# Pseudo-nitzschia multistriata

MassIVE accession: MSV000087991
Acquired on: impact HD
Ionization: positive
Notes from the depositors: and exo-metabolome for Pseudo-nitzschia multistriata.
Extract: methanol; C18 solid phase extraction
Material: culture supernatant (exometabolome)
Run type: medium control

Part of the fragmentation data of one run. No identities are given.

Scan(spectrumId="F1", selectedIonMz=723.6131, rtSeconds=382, m_z=[123.003,179.042,195.072,439.199,495.262,496.264,551.326,552.331,553.330,607.391,608.397,609.400,663.454,664.456,685.437,686.440,687.449,721.390,721.479,721.520,721.575,723.614], rel=[1,1,1,1,9,4,10,5,1,13,5,2,8,2,39,12,2,3,2,1,1,100])

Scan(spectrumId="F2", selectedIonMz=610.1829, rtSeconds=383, m_z=[91.014,149.011,167.024,168.027,239.072,240.072,266.981,281.034,284.992,285.994,299.045,300.046,303.003,344.962,355.058,356.055,357.056,373.069,415.032,418.991,419.987,607.505], rel=[10,11,37,8,79,17,10,7,58,16,56,13,13,12,100,32,13,11,8,24,11,9])

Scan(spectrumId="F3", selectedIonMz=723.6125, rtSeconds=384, m_z=[209.052,237.092,267.104,311.275,325.154,439.191,495.261,496.264,497.264,551.325,552.329,553.336,607.390,608.396,663.453,664.457,685.438,686.445,687.444,721.394,721.528,723.613], rel=[1,1,1,2,1,1,10,3,1,12,7,1,12,5,5,2,34,13,2,3,1,100])

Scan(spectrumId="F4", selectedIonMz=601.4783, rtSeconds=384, m_z=[123.003,124.050,137.023,179.075,181.055,193.061,197.049,209.052,210.059,211.073,237.084,253.122,255.099,269.070,295.099,329.142,362.251,598.604,599.261,599.374,599.469,601.480], rel=[7,15,3,3,3,3,3,7,2,3,3,3,4,2,3,6,4,2,2,2,5,100])

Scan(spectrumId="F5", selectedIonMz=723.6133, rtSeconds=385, m_z=[137.021,211.072,251.106,311.281,385.164,439.195,495.262,496.263,497.270,551.326,552.332,607.391,608.396,609.388,663.459,664.454,685.439,686.438,687.449,721.396,721.505,723.614], rel=[1,2,1,1,1,4,12,3,1,14,6,10,3,2,5,2,47,16,2,4,2,100])

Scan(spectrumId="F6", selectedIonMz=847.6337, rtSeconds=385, m_z=[123.003,138.026,166.065,181.054,183.033,197.051,237.088,311.278,312.283,329.152,355.053,367.174,385.171,427.189,441.201,443.226,455.212,457.241,844.692,845.617,845.663,847.634], rel=[1,1,1,1,1,1,1,2,3,1,1,1,1,1,1,1,1,1,2,1,1,100])

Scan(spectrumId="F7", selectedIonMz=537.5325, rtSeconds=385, m_z=[109.063,123.003,137.022,177.057,235.073,237.088,281.278,282.261,283.266,284.264,293.119,293.146,299.291,300.293,307.093,308.099,363.158,364.166,420.225,497.273,535.305,537.531], rel=[1,2,1,1,1,1,12,100,15,2,2,2,12,3,6,1,6,2,2,6,1,3])

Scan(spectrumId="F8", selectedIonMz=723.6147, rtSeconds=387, m_z=[123.003,181.053,197.055,209.053,255.102,329.150,378.289,439.196,495.262,496.264,551.326,552.329,553.337,607.390,608.397,663.456,664.460,685.437,686.440,721.398,721.498,723.613], rel=[1,2,2,2,1,1,1,3,14,3,17,8,1,13,6,5,3,50,19,3,2,100])

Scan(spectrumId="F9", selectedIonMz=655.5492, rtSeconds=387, m_z=[123.004,195.075,197.052,209.055,211.069,237.088,251.103,253.121,283.242,284.249,295.129,307.135,311.139,333.185,337.143,353.142,395.168,573.430,653.344,653.441,653.537,655.550], rel=[2,1,2,2,1,2,2,1,1,1,1,1,1,1,2,2,1,1,2,1,8,100])

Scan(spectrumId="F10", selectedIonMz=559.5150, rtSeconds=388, m_z=[123.006,124.049,137.022,137.059,179.040,181.056,195.075,197.054,209.058,211.071,223.072,237.090,237.122,247.124,266.091,267.099,311.170,321.147,483.249,557.402,557.459,559.515], rel=[12,7,10,4,10,8,8,14,7,6,5,7,5,5,4,5,5,6,5,10,7,100])

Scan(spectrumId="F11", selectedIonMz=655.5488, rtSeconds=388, m_z=[123.005,133.050,137.022,153.021,195.074,197.053,209.053,223.067,251.108,255.098,283.242,285.112,323.128,325.146,329.142,351.152,357.141,367.161,487.358,653.352,653.532,655.550], rel=[2,1,1,1,1,1,2,2,1,1,1,1,1,1,1,1,1,1,1,1,4,100])

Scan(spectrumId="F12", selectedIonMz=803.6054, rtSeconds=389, m_z=[121.026,123.004,144.013,181.053,197.051,237.088,251.105,253.113,255.103,269.113,297.118,311.274,312.280,357.141,369.177,385.165,409.215,415.181,425.210,428.192,801.625,803.605], rel=[1,1,1,1,1,1,1,1,1,1,1,3,2,1,1,1,1,1,1,1,1,100])

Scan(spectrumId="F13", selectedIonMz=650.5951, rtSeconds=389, m_z=[89.014,123.000,133.051,137.021,177.084,181.055,197.053,209.052,237.089,239.127,267.105,283.160,283.245,284.162,295.135,323.132,329.144,351.285,361.221,365.177,647.533,648.531], rel=[15,7,70,9,20,7,13,10,7,8,6,100,12,22,7,7,5,5,9,6,12,7])

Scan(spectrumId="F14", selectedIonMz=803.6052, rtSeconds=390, m_z=[124.983,137.022,138.055,144.014,181.054,197.054,209.054,239.077,295.137,309.119,311.130,311.278,312.282,313.279,321.154,323.095,329.143,421.197,478.262,799.649,801.631,803.606], rel=[1,1,1,1,1,1,1,1,1,1,1,3,3,1,1,1,1,1,1,1,1,100])

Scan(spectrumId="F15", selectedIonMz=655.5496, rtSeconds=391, m_z=[123.003,137.021,163.039,181.053,193.058,197.049,237.087,251.107,255.097,267.101,295.136,312.133,341.146,345.139,349.158,353.152,367.159,369.181,383.195,573.433,653.529,655.549], rel=[3,2,2,3,2,2,3,2,2,2,2,2,2,2,2,2,2,2,2,4,15,100])

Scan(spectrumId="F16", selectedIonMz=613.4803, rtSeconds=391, m_z=[123.003,153.023,179.076,181.057,195.071,197.052,217.088,223.069,235.111,237.093,239.069,279.105,281.230,283.098,295.098,307.102,329.143,339.127,610.511,611.298,611.521,613.480], rel=[4,3,3,4,5,3,3,3,3,4,4,3,3,6,4,3,4,4,10,5,18,100])

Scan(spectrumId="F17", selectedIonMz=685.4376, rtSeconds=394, m_z=[685.437], rel=[100])

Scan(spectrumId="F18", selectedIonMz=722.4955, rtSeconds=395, m_z=[383.130,439.196,440.200,495.261,496.265,497.266,551.326,552.329,553.333,607.391,608.394,609.398,663.454,664.457,665.459,685.437,686.440,703.449], rel=[1,8,2,42,14,3,50,19,4,42,19,4,27,12,3,100,21,1])

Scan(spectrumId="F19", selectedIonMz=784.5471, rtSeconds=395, m_z=[118.084,122.059,123.061,124.050,125.050,439.196,495.261,496.263,551.326,552.330,607.392,608.392,609.401,663.453,664.460], rel=[3,100,11,42,1,2,14,4,18,7,19,7,1,12,5])

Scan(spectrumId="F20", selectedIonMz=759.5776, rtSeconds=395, m_z=[94.022,95.024,100.036,102.086,236.133,311.273,312.286,320.248,439.191,495.122,495.260,496.261,551.328,552.334,607.389,608.395,662.490,663.459,664.451,757.482,757.634,759.579], rel=[13,1,2,13,1,1,1,1,1,1,7,2,9,3,9,3,1,5,2,1,1,100])

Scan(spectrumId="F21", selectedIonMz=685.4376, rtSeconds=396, m_z=[685.438], rel=[100])

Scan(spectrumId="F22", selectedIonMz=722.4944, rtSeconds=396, m_z=[439.196,440.200,495.261,496.265,497.265,551.326,552.329,553.333,607.391,608.395,609.397,663.455,664.459,665.463,685.438,686.441,703.452], rel=[9,2,47,14,3,48,18,3,42,17,4,25,12,2,100,22,1])

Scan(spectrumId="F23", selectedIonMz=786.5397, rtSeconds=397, m_z=[122.059,123.062,124.050,125.052,127.086,439.198,495.261,496.266,497.267,551.327,552.331,553.327,607.391,608.392,609.395,663.456,664.458,665.466], rel=[100,11,51,3,2,1,14,4,1,22,7,1,19,9,2,11,7,2])

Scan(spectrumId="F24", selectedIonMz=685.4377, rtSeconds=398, m_z=[685.438], rel=[100])

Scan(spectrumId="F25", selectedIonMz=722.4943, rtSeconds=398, m_z=[383.132,439.197,440.199,495.261,496.264,497.267,551.326,552.329,553.334,607.391,608.394,609.397,663.454,664.458,665.462,685.438,686.442,703.444], rel=[1,9,3,48,15,3,56,19,4,46,18,4,27,11,3,100,21,1])

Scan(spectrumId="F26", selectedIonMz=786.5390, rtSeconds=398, m_z=[122.059,123.061,124.050,125.052,127.087,439.195,495.262,496.265,497.267,551.326,552.330,553.328,607.391,608.395,609.395,663.456,664.457,665.461], rel=[100,9,50,4,2,3,18,5,1,22,8,1,20,8,1,13,5,2])

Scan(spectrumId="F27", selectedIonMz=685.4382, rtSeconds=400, m_z=[685.438], rel=[100])

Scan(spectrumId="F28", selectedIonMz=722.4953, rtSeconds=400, m_z=[439.196,440.198,495.261,496.265,497.267,551.327,552.329,553.332,607.391,608.394,609.398,663.454,664.461,665.463,685.438,686.441,703.450], rel=[7,3,40,12,2,41,17,3,36,16,3,20,9,2,100,21,1])

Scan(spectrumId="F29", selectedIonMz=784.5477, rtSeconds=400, m_z=[118.084,122.059,123.061,124.050,125.054,439.193,495.259,496.265,551.328,552.324,607.391,608.393,663.455,664.457,665.469], rel=[3,100,9,30,1,1,10,2,12,4,11,5,7,4,1])

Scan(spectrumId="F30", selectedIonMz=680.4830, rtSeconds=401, m_z=[137.024,181.055,193.059,197.050,383.131,439.195,440.203,495.260,496.265,497.265,551.327,552.331,553.328,607.391,608.392,609.398,663.454,664.456,665.457,677.361,678.367,678.480], rel=[2,2,2,4,4,21,4,100,30,9,85,37,10,64,29,5,34,18,4,2,2,3])

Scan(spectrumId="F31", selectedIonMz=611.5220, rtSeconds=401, m_z=[123.004,123.043,179.078,181.054,193.056,195.068,197.051,221.052,237.087,255.096,279.138,309.116,313.144,323.131,351.200,355.914,367.158,375.197,608.543,609.344,609.505,611.522], rel=[2,1,1,1,1,1,1,1,1,1,1,1,1,2,1,1,1,1,1,1,13,100])

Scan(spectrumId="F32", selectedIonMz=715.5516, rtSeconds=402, m_z=[312.282,715.551], rel=[1,100])

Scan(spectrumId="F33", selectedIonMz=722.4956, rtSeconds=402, m_z=[383.131,439.197,440.202,495.261,496.264,497.268,551.326,552.328,553.334,607.392,608.395,609.393,663.452,664.458,665.463,685.437,686.442], rel=[2,7,2,41,12,2,44,14,4,33,13,2,17,9,1,100,22])

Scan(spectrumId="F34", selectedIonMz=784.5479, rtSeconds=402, m_z=[118.085,119.089,122.059,123.062,124.050,125.054,137.022,195.074,197.053,237.085,443.215,495.262,496.263,507.288,551.328,552.334,607.394,608.390,609.397,663.452,664.458,782.445], rel=[4,1,100,11,25,3,2,2,2,2,1,12,3,2,15,3,10,6,2,7,3,1])

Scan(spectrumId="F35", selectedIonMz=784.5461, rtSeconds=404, m_z=[118.085,122.059,123.003,123.060,124.049,209.057,295.132,309.151,411.190,439.184,495.260,507.288,508.295,551.324,552.331,607.390,608.398,609.388,663.447,664.463,781.625,782.436], rel=[3,100,2,13,23,4,2,2,3,2,6,7,2,10,5,12,2,2,7,3,2,3])

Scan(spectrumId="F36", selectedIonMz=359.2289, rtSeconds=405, m_z=[87.978,109.022,109.061,123.050,191.043,303.115,303.172,357.139,357.202,357.247,359.228], rel=[3,3,5,4,3,5,3,4,5,4,100])

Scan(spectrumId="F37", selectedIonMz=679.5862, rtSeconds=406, m_z=[137.021,181.056,193.058,197.051,209.053,223.067,312.286,439.196,440.201,495.261,496.262,551.327,552.329,607.391,608.395,663.452,664.461,665.459,677.378,677.470,677.551,679.586], rel=[1,1,1,2,2,1,1,4,2,12,4,15,4,12,3,4,2,1,1,2,1,100])

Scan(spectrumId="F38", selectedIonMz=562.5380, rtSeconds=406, m_z=[89.016,90.023,107.030,123.003,133.050,137.020,151.064,177.083,181.054,195.096,196.100,197.051,237.088,271.095,279.105,282.263,283.268,307.135,310.294,323.134,559.422,559.510], rel=[35,3,4,7,52,3,10,9,4,100,10,4,2,2,2,3,2,3,3,3,3,8])

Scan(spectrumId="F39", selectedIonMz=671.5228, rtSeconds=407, m_z=[237.090,311.279,312.279,559.388,668.546,669.562,671.524], rel=[1,4,1,1,1,1,100])

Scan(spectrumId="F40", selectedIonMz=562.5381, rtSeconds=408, m_z=[89.015,107.030,123.004,133.050,134.053,151.066,177.083,179.040,181.054,195.096,196.100,209.054,211.070,223.070,235.107,282.261,293.151,349.186,393.141,559.396,559.515,560.514], rel=[30,7,3,46,2,7,8,3,4,100,10,3,2,3,4,2,3,2,2,3,12,7])

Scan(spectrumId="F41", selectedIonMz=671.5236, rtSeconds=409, m_z=[181.057,311.278,312.282,559.390,668.549,669.564,671.523], rel=[1,6,1,1,1,1,100])

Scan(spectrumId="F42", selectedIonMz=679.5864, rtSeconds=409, m_z=[137.023,312.286,495.263,496.266,551.327,552.330,607.393,608.393,663.457,664.461,677.371,677.470,679.587], rel=[1,1,4,1,4,1,3,1,2,2,1,1,100])

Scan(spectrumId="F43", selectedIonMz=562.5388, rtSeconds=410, m_z=[89.016,107.029,123.002,133.050,134.055,151.064,177.084,195.096,196.100,237.088,253.088,279.142,282.260,283.102,295.130,310.293,323.131,519.259,559.510,559.552,560.436,560.519], rel=[28,10,5,53,5,11,18,100,12,3,4,3,4,3,2,5,4,3,6,3,4,7])

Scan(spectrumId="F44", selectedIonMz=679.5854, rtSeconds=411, m_z=[311.280,312.282,313.290,439.194,495.261,496.269,551.326,552.333,607.393,608.401,663.456,664.459,677.376,677.481,679.586], rel=[1,1,1,1,4,1,4,2,3,1,1,1,1,1,100])

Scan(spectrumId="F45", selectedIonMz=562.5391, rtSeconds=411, m_z=[89.016,107.028,123.003,133.050,137.023,151.063,177.082,181.051,195.096,196.099,209.053,211.071,267.108,282.259,295.132,389.227,559.281,559.381,559.515,560.351,560.431,560.517], rel=[29,5,8,60,5,10,7,5,100,10,5,3,4,6,5,3,4,6,7,4,7,9])

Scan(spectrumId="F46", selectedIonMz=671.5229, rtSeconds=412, m_z=[123.003,181.056,193.058,197.051,209.054,237.087,251.072,255.100,267.104,281.115,311.280,312.283,329.143,337.119,341.142,369.172,385.174,399.195,668.553,669.440,669.565,671.526], rel=[3,3,3,4,4,3,2,3,2,3,100,16,5,2,3,3,2,3,11,6,20,88])

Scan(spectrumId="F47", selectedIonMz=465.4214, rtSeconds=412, m_z=[101.017,123.043,137.024,177.061,179.042,193.055,221.091,237.086,249.089,263.142,265.087,277.125,279.129,295.134,307.129,307.169,319.174,335.169,336.172,385.164,463.258,465.422], rel=[2,2,3,3,4,4,5,7,3,3,2,6,3,4,3,2,2,5,2,2,6,100])

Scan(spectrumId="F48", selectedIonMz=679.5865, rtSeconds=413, m_z=[137.020,439.197,495.261,496.264,551.326,552.330,607.391,608.394,663.461,664.457,677.368,677.481,679.587], rel=[1,1,4,1,3,1,2,1,1,1,1,1,100])

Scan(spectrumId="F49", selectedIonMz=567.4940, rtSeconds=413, m_z=[123.004,124.049,137.027,142.903,181.055,193.058,209.055,237.092,267.104,282.266,283.097,293.118,295.170,310.295,323.136,325.145,367.162,504.409,564.613,565.315,565.479,567.494], rel=[2,1,1,2,1,1,1,1,1,2,1,1,1,2,1,1,1,1,1,1,16,100])

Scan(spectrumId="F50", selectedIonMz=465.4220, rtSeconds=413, m_z=[115.040,123.004,124.049,137.059,163.079,177.059,193.060,195.074,209.053,235.111,237.088,251.105,277.124,280.101,281.079,295.102,295.132,307.134,381.153,407.232,463.262,465.421], rel=[4,3,3,3,5,3,4,3,5,5,6,6,5,3,4,6,4,6,4,4,7,100])

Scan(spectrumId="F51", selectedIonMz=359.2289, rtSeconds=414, m_z=[87.982,197.051,357.133,359.229], rel=[3,4,3,100])

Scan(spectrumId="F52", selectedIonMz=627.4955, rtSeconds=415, m_z=[515.368,624.528,627.496], rel=[1,1,100])

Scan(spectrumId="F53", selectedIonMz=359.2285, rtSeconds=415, m_z=[91.011,109.059,123.045,135.046,137.027,137.062,357.114,359.228], rel=[3,3,3,3,3,4,3,100])

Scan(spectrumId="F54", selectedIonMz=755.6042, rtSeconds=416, m_z=[88.069,94.021,113.021,123.004,165.023,195.073,209.053,221.131,283.098,284.249,295.138,329.140,351.163,367.161,397.169,495.262,627.497,669.571,752.604,753.507,753.615,755.604], rel=[3,3,2,3,2,3,2,2,3,4,3,2,2,2,2,4,3,2,5,3,5,100])

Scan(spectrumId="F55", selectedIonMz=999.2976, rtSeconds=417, m_z=[167.026,223.040,225.021,284.993,297.065,299.046,300.047,301.044,355.057,356.058,357.055,359.018,360.016,361.014,371.090,372.090,373.080,429.081,430.082,431.079,445.114,503.104], rel=[8,15,6,16,9,42,12,8,100,38,21,43,13,10,49,16,14,38,12,8,17,7])

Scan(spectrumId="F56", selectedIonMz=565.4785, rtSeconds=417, m_z=[107.045,142.904,180.043,181.057,209.053,209.085,211.069,223.073,236.074,250.097,253.124,267.101,277.120,279.137,282.259,307.134,310.300,323.134,327.328,563.349,563.376,565.477], rel=[1,4,1,1,1,1,1,1,1,1,1,1,1,1,1,1,2,1,1,1,1,100])

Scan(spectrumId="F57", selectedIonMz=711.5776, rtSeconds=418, m_z=[123.005,179.039,181.050,193.056,197.053,207.075,237.088,249.094,271.100,323.125,329.143,367.167,495.253,551.332,607.387,627.494,628.498,663.465,687.475,708.482,709.486,711.577], rel=[1,1,1,2,2,1,2,1,1,1,1,2,1,2,2,9,3,2,1,1,1,100])

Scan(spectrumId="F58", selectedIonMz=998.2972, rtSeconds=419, m_z=[167.025,223.039,225.020,239.072,284.992,299.045,300.046,301.045,355.058,356.059,357.058,359.017,360.018,361.014,371.090,372.091,373.082,415.027,429.081,430.083,431.081,445.114], rel=[10,15,6,6,15,43,7,6,100,31,22,43,12,11,47,13,13,7,35,13,8,15])

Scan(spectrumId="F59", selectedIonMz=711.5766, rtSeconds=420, m_z=[123.004,255.107,307.138,311.134,351.196,352.159,353.140,365.182,369.178,383.193,439.183,495.255,496.263,551.328,552.328,607.389,627.500,663.453,687.469,709.454,709.616,711.577], rel=[2,1,1,1,2,1,1,1,2,1,1,2,1,4,3,2,2,1,2,2,1,100])

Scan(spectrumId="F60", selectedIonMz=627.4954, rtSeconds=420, m_z=[123.012,137.023,181.052,195.069,197.052,209.055,237.088,253.083,281.087,295.134,307.142,311.130,323.133,329.141,353.149,375.206,579.928,624.526,625.324,625.389,625.537,627.495], rel=[1,2,1,1,1,2,2,1,1,2,1,1,1,2,1,1,2,6,1,2,7,100])

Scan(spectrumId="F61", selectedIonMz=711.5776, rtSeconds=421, m_z=[193.056,209.056,237.087,249.121,253.116,284.248,309.149,323.136,329.137,337.148,367.162,369.177,381.180,397.170,439.196,495.256,551.321,607.390,663.466,687.476,709.475,711.577], rel=[1,2,1,1,1,1,1,1,1,1,1,2,1,1,1,1,1,2,2,1,1,100])

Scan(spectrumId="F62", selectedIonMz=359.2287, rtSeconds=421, m_z=[97.023,123.040,137.025,171.089,179.042,275.143,357.209,357.244,359.229], rel=[4,3,4,5,4,3,5,4,100])

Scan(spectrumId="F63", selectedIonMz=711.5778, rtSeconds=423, m_z=[123.004,181.054,193.056,211.070,237.086,251.106,267.100,284.253,311.129,335.135,335.180,365.177,495.263,496.270,551.330,552.325,607.389,663.460,708.511,708.583,709.557,711.577], rel=[2,3,1,1,2,1,2,1,1,1,1,2,4,1,3,1,2,1,1,1,2,100])
